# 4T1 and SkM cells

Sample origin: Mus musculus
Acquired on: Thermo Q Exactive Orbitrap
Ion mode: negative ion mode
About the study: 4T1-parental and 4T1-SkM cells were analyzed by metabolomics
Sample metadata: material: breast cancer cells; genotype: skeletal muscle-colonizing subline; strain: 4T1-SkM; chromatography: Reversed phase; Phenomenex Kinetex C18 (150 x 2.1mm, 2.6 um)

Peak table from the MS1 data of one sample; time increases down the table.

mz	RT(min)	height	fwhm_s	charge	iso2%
145.051	1.63	8.5e3	8	-	-
76.003	1.63	4.5e3	6	-	-
83.032	1.63	4.0e3	6	-	-
196.072	1.63	3.9e3	9	-	-
89.034	1.63	3.6e3	4	-	-
174.051	1.63	2.9e3	4	-	-
110.035	1.64	6.1e4	51	-	-
170.056	1.64	1.2e4	48	-	-
112.003	1.64	7.3e3	16	-	-
140.034	1.64	6.5e3	47	-	-
144.040	1.64	5.6e3	17	-	-
180.041	1.64	4.1e3	12	-	-
123.038	1.64	3.1e3	4	-	-
103.002	1.64	2.8e4	29	-	-
156.920	1.64	9.9e3	31	-	-
72.008	1.65	3.3e4	56	-	-
100.984	1.65	1.9e4	32	-	-
132.922	1.66	1.3e4	36	-	-
99.027	1.66	1.1e4	53	-	-
123.979	1.66	5.2e3	5	-	-
129.018	1.66	4.2e3	12	-	-
172.141	1.66	2.6e3	3	-	-
164.949	1.67	5.3e3	16	-	-
167.045	1.67	4.6e3	3	-	-
136.006	1.67	4.5e3	17	-	-
94.003	1.67	4.2e3	6	-	-
159.040	1.68	9.0e3	47	-	-
104.034	1.68	8.5e3	33	-	-
104.017	1.68	7.0e3	17	-	-
118.927	1.68	5.1e3	3	-	-
328.876	1.68	3.4e3	6	-	-
95.024	1.70	9.5e4	50	-	-
82.028	1.70	8.7e4	51	-	-
180.033	1.70	6.0e4	2	-	-
158.978	1.70	1.5e4	13	-	-
85.039	1.70	1.0e4	44	-	-
184.097	1.70	1.0e4	6	-	-
193.072	1.70	9.9e3	49	-	-
238.913	1.70	8.6e3	6	-	-
162.930	1.70	8.6e3	6	-	-
